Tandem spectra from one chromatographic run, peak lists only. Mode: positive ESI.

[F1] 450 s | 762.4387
70.064 27
211.144 17
229.155 49
244.129 100
245.129 28
321.155 13
383.228 22
760.414 13
760.911 15
762.433 62

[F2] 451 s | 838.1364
70.065 9
229.154 6
245.113 100
246.116 11
342.181 6
453.245 7
583.323 11
653.359 9
827.428 7
838.132 53

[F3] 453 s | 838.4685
70.065 7
229.155 6
245.113 100
246.117 10
342.182 7
455.263 6
583.324 10
653.361 9
827.429 7
838.466 40

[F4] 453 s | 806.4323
70.064 13
215.139 9
230.114 100
231.116 9
245.118 8
337.223 7
365.218 7
594.322 7
611.354 7
806.430 37

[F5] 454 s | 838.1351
70.065 8
245.114 100
246.118 11
340.162 7
342.180 6
453.245 6
583.324 9
653.362 12
827.427 7
838.134 51

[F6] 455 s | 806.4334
70.064 13
183.150 7
211.145 6
213.087 7
230.114 100
231.117 11
337.225 6
594.324 6
611.357 8
806.432 35

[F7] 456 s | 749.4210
70.064 14
136.076 8
229.155 100
230.158 13
244.131 4
245.116 11
263.138 4
360.194 5
583.323 6
749.417 15

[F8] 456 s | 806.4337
70.064 12
155.082 5
183.150 5
230.114 100
231.116 10
337.224 6
365.219 5
594.325 6
611.353 6
806.431 28

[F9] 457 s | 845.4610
70.064 9
197.128 7
226.120 9
245.113 100
246.116 12
340.162 11
453.248 12
653.362 7
843.399 37
845.461 94

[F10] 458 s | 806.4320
70.065 13
183.149 5
213.087 5
230.114 100
231.117 11
337.223 6
365.219 6
594.325 6
611.355 7
806.428 26

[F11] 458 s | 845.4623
70.064 10
226.118 7
230.113 6
245.113 100
246.117 11
340.161 11
453.244 9
653.362 6
843.398 19
845.460 83

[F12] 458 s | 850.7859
70.065 18
173.128 14
226.118 25
229.154 11
245.113 55
340.162 22
341.165 7
453.246 8
784.078 7
850.782 100

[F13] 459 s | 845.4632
70.065 10
226.119 7
229.154 6
245.114 100
246.116 13
340.162 10
344.182 7
453.247 9
843.400 11
845.459 85

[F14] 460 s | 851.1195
70.064 13
173.129 15
226.120 20
229.154 17
245.113 57
340.161 26
453.246 13
783.743 10
848.494 13
851.117 100

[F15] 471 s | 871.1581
199.108 9
227.103 30
340.161 11
342.182 10
344.182 100
345.186 17
453.246 14
583.324 18
653.362 19
871.156 95

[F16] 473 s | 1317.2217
344.183 8
453.246 3
653.360 4
675.340 3
926.497 3
1217.668 3
1305.731 3
1306.234 5
1306.731 3
1317.223 100

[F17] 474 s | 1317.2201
344.182 9
653.362 5
654.369 3
926.503 4
1145.127 3
1145.642 3
1216.668 3
1306.232 5
1306.736 3
1317.221 100

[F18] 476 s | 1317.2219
344.180 10
653.360 5
926.498 3
1145.124 2
1216.653 3
1305.719 3
1306.235 4
1317.223 100

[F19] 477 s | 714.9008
70.064 24
155.082 15
229.155 100
230.158 15
286.176 16
383.231 41
639.387 19
712.380 15
713.393 16
714.897 30

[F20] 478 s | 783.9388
70.064 16
211.143 10
229.154 16
245.113 100
246.117 14
344.182 27
641.369 11
738.456 18
780.949 14
783.937 20

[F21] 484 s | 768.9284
70.064 14
86.097 11
229.155 8
245.114 100
246.116 14
344.184 11
583.324 9
710.425 15
767.112 10
768.925 28

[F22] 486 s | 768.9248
70.064 12
86.096 9
245.113 100
246.117 11
344.181 9
583.324 6
710.420 10
711.425 6
767.109 6
768.924 26

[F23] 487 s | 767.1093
70.064 10
86.096 7
229.155 6
245.113 100
246.117 10
310.212 6
344.182 7
583.326 10
710.420 19
767.107 8

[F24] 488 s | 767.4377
70.064 10
86.096 6
245.113 100
246.117 11
344.180 6
455.266 6
583.323 7
710.421 16
711.422 6
767.431 10

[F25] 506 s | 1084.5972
227.103 15
344.182 97
345.185 17
472.241 6
583.323 14
926.496 21
927.497 10
980.055 8
1032.605 11
1084.600 100

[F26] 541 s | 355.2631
107.086 10
116.071 8
119.085 11
133.101 10
145.101 10
147.117 8
185.132 8
213.164 8
254.202 9
355.263 100

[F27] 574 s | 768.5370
376.260 42
377.264 9
393.286 16
394.289 4
395.234 7
395.735 2
398.241 100
404.239 4
582.858 5
583.360 3

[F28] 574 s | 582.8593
376.260 6
395.233 100
395.735 46
396.238 12
396.739 3
397.233 3
404.239 44
404.741 20
405.240 5
582.857 53

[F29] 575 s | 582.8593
376.259 8
395.233 100
395.736 46
396.236 10
404.240 54
404.742 24
405.241 5
582.859 67

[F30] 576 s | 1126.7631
376.260 100
377.264 20
378.267 3
751.509 26
752.512 12
753.516 3

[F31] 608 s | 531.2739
91.054 2
119.085 100
120.089 10
133.065 11
135.081 3
263.128 7
397.201 3
531.273 7

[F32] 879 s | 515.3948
112.028 28
131.002 14
223.050 24
231.145 37
295.196 18
313.207 15
350.259 100
350.761 32
387.243 22
515.397 37

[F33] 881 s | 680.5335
231.144 8
350.259 44
350.761 19
351.262 4
353.267 100
354.270 16
515.397 21
515.898 13
516.399 4

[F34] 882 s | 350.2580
112.028 18
131.002 46
149.012 10
231.143 13
239.239 14
295.195 39
313.206 18
313.275 15
331.216 11
350.259 100

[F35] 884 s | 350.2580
112.028 19
131.002 54
223.049 11
231.145 12
239.239 18
295.196 42
296.198 11
313.207 23
331.218 12
350.259 100

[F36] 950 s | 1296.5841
637.301 6
659.286 100
660.288 36
661.295 7
977.433 22
977.934 23
978.434 15
978.935 5
1293.612 3
1296.584 51

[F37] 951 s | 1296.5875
659.286 100
659.788 3
660.288 35
661.293 7
977.433 17
977.932 21
978.435 11
978.936 4
1296.584 55

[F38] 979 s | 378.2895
85.100 13
112.028 29
131.003 39
223.048 11
267.268 19
323.226 43
341.237 23
341.307 18
359.248 13
378.288 100

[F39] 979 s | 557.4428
112.028 43
131.002 13
223.050 25
245.159 81
323.226 21
341.237 19
378.289 100
378.792 44
415.275 21
557.444 74

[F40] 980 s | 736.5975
245.160 2
378.289 14
378.790 7
379.292 2
381.298 100
382.302 17
557.442 8
557.944 6
558.444 3
563.504 4

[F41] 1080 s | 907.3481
119.084 1
907.347 100

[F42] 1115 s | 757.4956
95.085 5
176.993 4
195.003 100
196.006 3
563.504 4
757.497 42

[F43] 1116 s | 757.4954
95.085 5
176.992 3
195.003 100
196.006 4
563.503 6
757.497 50

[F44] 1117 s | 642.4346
91.054 3
119.086 100
120.090 8
129.054 4
135.081 2
625.409 24
626.411 11

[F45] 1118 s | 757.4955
95.086 3
109.102 3
135.117 3
176.993 3
195.003 100
196.007 3
563.506 4
757.498 36

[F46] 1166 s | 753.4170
101.071 100
119.086 4
195.003 21
563.502 17
564.504 10
753.417 28

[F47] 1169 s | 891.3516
415.144 5
891.355 100

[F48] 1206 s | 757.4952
95.086 5
195.003 100
196.007 5
757.497 52

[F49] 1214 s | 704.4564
119.086 2
263.129 2
419.180 2
563.504 3
704.457 100

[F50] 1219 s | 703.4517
119.085 4
563.502 11
703.454 100

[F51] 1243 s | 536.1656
73.046 31
147.066 55
149.045 37
221.085 13
281.052 100
282.052 21
299.063 60
503.106 26
519.139 15
536.165 14

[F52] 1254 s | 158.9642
73.046 65
147.066 100
148.068 16
149.045 64
150.045 10

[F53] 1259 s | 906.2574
73.046 47
147.066 57
207.033 42
221.085 100
281.052 58
299.062 41
341.019 65
355.071 97
359.029 46
906.259 76

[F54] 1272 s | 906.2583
73.046 33
147.066 39
221.085 82
239.095 34
281.051 45
341.018 48
355.070 77
359.030 33
429.089 31
906.258 100

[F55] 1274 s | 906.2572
73.046 47
147.066 61
149.045 42
221.085 100
281.051 59
341.018 61
355.071 87
359.028 45
429.089 45
906.257 80

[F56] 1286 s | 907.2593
73.046 41
147.065 56
149.045 40
221.085 100
281.052 55
341.018 59
355.070 89
359.031 41
429.089 38
907.258 91

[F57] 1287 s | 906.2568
147.066 50
221.085 83
239.096 41
281.051 62
299.063 37
341.018 65
355.070 92
359.029 42
429.091 38
906.256 100

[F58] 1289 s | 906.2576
73.046 42
147.066 52
149.045 40
221.084 100
239.095 40
281.051 61
341.019 67
355.070 94
359.029 42
906.258 78

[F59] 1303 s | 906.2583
147.066 57
149.045 40
207.032 38
221.085 89
281.051 55
341.018 61
355.071 90
359.029 41
429.089 38
906.259 100

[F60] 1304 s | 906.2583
73.046 44
147.065 55
149.045 35
221.085 100
239.095 39
281.051 57
341.018 58
355.070 86
359.029 44
906.258 77

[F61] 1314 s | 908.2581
73.046 47
147.066 65
149.045 41
221.085 99
281.051 64
341.017 76
355.070 100
359.028 49
906.257 95
908.258 76

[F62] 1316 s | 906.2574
73.046 43
147.066 46
149.045 40
221.084 90
281.051 62
341.018 62
355.070 100
359.029 42
429.089 36
906.255 89

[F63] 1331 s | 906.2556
147.066 64
149.045 34
221.084 82
239.095 36
281.050 47
341.017 60
355.070 91
359.028 37
429.089 38
906.256 100

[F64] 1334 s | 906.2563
73.046 50
147.066 60
207.033 42
221.085 100
239.095 44
281.052 66
341.017 59
355.070 95
359.027 39
906.257 81

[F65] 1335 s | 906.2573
73.046 47
147.065 56
207.033 43
221.085 96
281.052 62
299.062 46
341.019 66
355.070 100
359.028 50
906.257 88

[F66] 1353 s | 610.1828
73.046 93
147.066 49
221.084 64
267.000 66
281.052 42
285.010 47
299.062 37
355.070 100
356.070 34
610.182 75

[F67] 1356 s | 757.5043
95.086 4
176.992 3
195.003 100
757.498 32

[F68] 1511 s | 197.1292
97.968 13
128.951 45
132.003 17
141.958 29
145.929 49
158.963 11
160.957 13
163.940 28
186.956 39
197.128 100

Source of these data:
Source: Burkholderia
Instrument: impact
Sample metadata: medium: LB; extract: solid-phase extraction; strain: Burkholderia dolosa AU1058; time: 24 h
Study: Burkholderia trimethoprim LB
Repository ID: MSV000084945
